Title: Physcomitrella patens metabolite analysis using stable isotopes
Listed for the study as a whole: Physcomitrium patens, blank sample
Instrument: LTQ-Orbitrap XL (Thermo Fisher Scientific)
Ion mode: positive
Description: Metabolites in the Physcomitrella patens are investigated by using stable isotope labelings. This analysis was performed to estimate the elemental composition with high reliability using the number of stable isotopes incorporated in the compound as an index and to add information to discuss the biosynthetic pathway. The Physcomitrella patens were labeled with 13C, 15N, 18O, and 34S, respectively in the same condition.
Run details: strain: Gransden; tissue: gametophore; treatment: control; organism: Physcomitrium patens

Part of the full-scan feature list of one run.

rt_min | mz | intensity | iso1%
12.07 | 195.088 | 8.5e4 | -
12.07 | 356.137 | 7.8e4 | 10
12.07 | 306.586 | 2.4e4 | -
12.11 | 138.091 | 1.5e5 | -
12.11 | 121.065 | 6.9e4 | -
12.11 | 105.055 | 5.3e4 | -
12.11 | 346.055 | 4.9e4 | -
12.11 | 398.202 | 3.4e4 | -
12.11 | 267.107 | 3.4e4 | -
12.11 | 475.191 | 2.5e4 | 33
12.11 | 312.165 | 2.4e4 | -
12.15 | 382.134 | 8.3e4 | 12
12.15 | 515.111 | 6.8e4 | 15
12.15 | 343.094 | 2.7e4 | -
12.15 | 404.191 | 1.9e4 | -
12.15 | 205.071 | 1.9e4 | -
12.19 | 402.161 | 8.0e4 | 11
12.19 | 314.145 | 6.0e4 | -
12.19 | 666.283 | 3.0e4 | -
12.19 | 138.093 | 2.4e4 | -
12.19 | 301.085 | 2.3e4 | -
12.19 | 268.104 | 2.0e4 | -
12.22 | 241.155 | 7.8e4 | 12
12.22 | 462.182 | 3.0e4 | 12
12.22 | 252.090 | 2.2e4 | -
12.22 | 151.046 | 2.1e4 | -
12.26 | 624.235 | 2.3e4 | -
12.29 | 274.176 | 1.5e5 | 11
12.29 | 263.975 | 2.0e4 | -
12.33 | 373.263 | 1.6e5 | 19
12.33 | 305.001 | 4.6e4 | -
12.33 | 213.980 | 3.0e4 | -
12.33 | 197.147 | 2.9e4 | 25
12.36 | 165.055 | 1.8e5 | 7
12.36 | 136.076 | 6.0e4 | -
12.36 | 202.636 | 2.4e4 | -
12.36 | 493.203 | 2.1e4 | -
12.40 | 311.281 | 4.0e4 | 25
12.40 | 156.144 | 3.9e4 | 10
12.44 | 392.166 | 2.2e4 | -
12.48 | 196.140 | 3.0e4 | -
12.48 | 311.134 | 3.0e4 | -
12.52 | 382.134 | 1.3e5 | 14
12.56 | 171.149 | 1.2e5 | -
12.59 | 268.104 | 1.6e5 | 9
12.59 | 294.118 | 5.0e4 | 10
12.59 | 574.164 | 3.6e4 | 23
12.59 | 149.136 | 2.9e4 | -
12.59 | 328.124 | 2.9e4 | -
12.59 | 297.265 | 2.8e4 | 17
12.59 | 263.578 | 2.5e4 | -
12.59 | 497.198 | 2.3e4 | -
12.59 | 431.202 | 2.2e4 | 13
12.59 | 493.203 | 2.1e4 | -
12.62 | 186.956 | 9.6e4 | -
12.62 | 423.242 | 8.2e4 | 21
12.62 | 180.126 | 3.7e4 | 17
12.62 | 361.260 | 3.6e4 | 18
12.62 | 181.134 | 3.3e4 | 21
12.62 | 442.119 | 2.2e4 | -
12.65 | 274.176 | 5.8e4 | -
12.65 | 528.368 | 3.2e4 | 33
12.65 | 138.094 | 2.6e4 | -
12.69 | 189.131 | 2.3e4 | 18
12.69 | 287.040 | 2.1e4 | -
12.72 | 188.092 | 2.3e4 | -
12.76 | 182.985 | 1.3e5 | -
12.76 | 204.027 | 5.2e4 | -
12.76 | 197.147 | 3.3e4 | -
12.80 | 158.003 | 9.0e4 | 4
12.80 | 110.020 | 4.9e4 | -
12.80 | 344.098 | 3.8e4 | -
12.80 | 202.636 | 2.7e4 | -
12.80 | 650.299 | 2.4e4 | -
12.84 | 373.263 | 1.5e5 | 19
12.84 | 428.122 | 4.2e4 | 17
12.84 | 311.134 | 2.7e4 | 11
12.84 | 256.599 | 2.1e4 | 20
12.84 | 446.152 | 2.0e4 | -
12.89 | 250.051 | 9.8e4 | -
12.89 | 284.099 | 9.0e4 | 8
12.89 | 328.160 | 4.4e4 | 13
12.89 | 261.145 | 4.1e4 | -
12.89 | 149.081 | 2.8e4 | -
12.93 | 383.145 | 5.8e4 | 15
12.93 | 311.281 | 5.3e4 | 20
12.93 | 156.144 | 4.3e4 | -
12.93 | 324.093 | 2.0e4 | -
12.93 | 259.075 | 1.9e4 | -
12.96 | 517.178 | 5.0e4 | 20
12.96 | 258.145 | 4.0e4 | -
12.96 | 180.126 | 3.4e4 | -
12.96 | 163.644 | 2.1e4 | -
13.00 | 298.113 | 1.7e5 | 10
13.00 | 171.149 | 1.1e5 | -
13.00 | 557.122 | 8.8e4 | 15
13.00 | 189.123 | 3.7e4 | -
13.00 | 189.131 | 2.4e4 | 17
13.00 | 297.265 | 2.3e4 | -
13.00 | 149.136 | 2.3e4 | -
13.00 | 231.050 | 2.2e4 | -
13.07 | 323.069 | 7.9e4 | -
13.07 | 266.088 | 2.8e4 | 21
13.11 | 171.149 | 1.2e5 | -
13.11 | 284.134 | 1.2e5 | 10
13.11 | 158.003 | 8.3e4 | -
13.11 | 267.107 | 3.7e4 | -
13.16 | 182.985 | 1.3e5 | 5
13.16 | 141.959 | 7.1e4 | -
13.20 | 436.342 | 6.4e4 | 22
13.20 | 302.069 | 3.3e4 | -
13.20 | 167.013 | 2.7e4 | -
13.20 | 200.996 | 2.0e4 | -
13.23 | 588.191 | 3.1e4 | 20
13.23 | 173.160 | 2.5e4 | -
13.23 | 163.644 | 2.1e4 | 15
13.27 | 494.198 | 5.6e4 | -
13.27 | 188.141 | 3.2e4 | -
13.27 | 295.597 | 2.4e4 | 20
13.27 | 171.029 | 2.3e4 | -
13.27 | 187.135 | 2.0e4 | -
13.27 | 232.027 | 1.9e4 | -
13.31 | 268.061 | 4.4e4 | -
13.31 | 221.092 | 3.8e4 | -
13.31 | 116.053 | 3.6e4 | -
13.31 | 188.092 | 3.3e4 | -
13.31 | 203.139 | 2.1e4 | -
13.35 | 181.073 | 2.2e4 | -
13.39 | 351.122 | 3.8e4 | 14
13.39 | 189.123 | 2.5e4 | -
13.39 | 472.148 | 2.3e4 | -
13.43 | 163.133 | 5.6e4 | -
13.43 | 204.154 | 4.5e4 | 17
13.43 | 169.050 | 3.4e4 | -
13.43 | 279.107 | 3.0e4 | -
13.43 | 343.253 | 2.4e4 | -
13.43 | 172.130 | 2.0e4 | -
13.48 | 186.956 | 1.4e5 | 3
13.48 | 111.020 | 5.1e4 | -
13.48 | 191.954 | 4.3e4 | -
13.48 | 579.887 | 3.0e4 | 94
13.48 | 250.991 | 2.3e4 | -
13.52 | 223.660 | 2.6e4 | 25
13.52 | 446.312 | 1.9e4 | -
13.56 | 314.145 | 1.7e5 | 11
13.56 | 496.160 | 4.9e4 | 17
13.56 | 297.118 | 2.8e4 | -
13.59 | 510.193 | 1.0e5 | 21
13.59 | 302.069 | 8.1e4 | 11
13.59 | 367.117 | 7.0e4 | 11
13.62 | 188.144 | 1.3e5 | 26
13.62 | 375.285 | 6.3e4 | 22
13.62 | 188.147 | 4.4e4 | -
13.62 | 188.135 | 4.3e4 | -
13.62 | 375.264 | 3.3e4 | -
13.62 | 285.083 | 2.5e4 | -
13.62 | 365.156 | 2.3e4 | 16
13.62 | 429.187 | 2.1e4 | -
13.62 | 375.257 | 2.1e4 | -
13.62 | 375.291 | 1.9e4 | 21
13.66 | 188.137 | 1.0e5 | 24
13.66 | 316.202 | 4.0e4 | -
13.66 | 260.139 | 4.0e4 | 15
13.66 | 485.180 | 2.8e4 | -
13.66 | 331.096 | 2.1e4 | -
13.66 | 189.142 | 2.0e4 | -
13.68 | 386.129 | 2.1e4 | -
13.72 | 375.282 | 5.4e4 | 23
13.75 | 400.145 | 5.8e4 | 16
13.75 | 442.138 | 3.9e4 | -
13.75 | 253.082 | 2.2e4 | -
13.78 | 188.150 | 3.2e4 | 27
13.78 | 188.131 | 3.0e4 | 40
13.78 | 365.108 | 2.0e4 | -
13.81 | 302.186 | 4.8e4 | 15
13.81 | 375.267 | 4.1e4 | -
13.84 | 163.152 | 1.7e5 | -
13.84 | 655.391 | 1.2e5 | 33
13.84 | 328.199 | 3.6e4 | 36
13.84 | 869.326 | 2.2e4 | 68
13.84 | 188.155 | 2.1e4 | 36
13.87 | 281.123 | 1.1e5 | 10
13.87 | 119.070 | 6.1e4 | -
13.87 | 179.664 | 6.1e4 | -
13.87 | 101.060 | 2.2e4 | -
13.89 | 188.640 | 4.6e4 | -
13.89 | 772.298 | 3.9e4 | 26
13.89 | 386.653 | 3.3e4 | 38
13.89 | 326.181 | 2.4e4 | -
13.92 | 851.352 | 8.9e4 | 32
13.92 | 480.171 | 6.2e4 | 19
13.92 | 463.145 | 1.9e4 | -
13.95 | 286.140 | 2.5e4 | -
13.95 | 179.156 | 2.4e4 | 38
13.95 | 179.173 | 2.3e4 | 24
13.98 | 359.329 | 2.6e4 | -
14.01 | 170.652 | 1.0e5 | 18
14.01 | 201.675 | 1.9e4 | 28
14.04 | 179.168 | 1.3e5 | 20
14.04 | 179.161 | 1.3e5 | 13
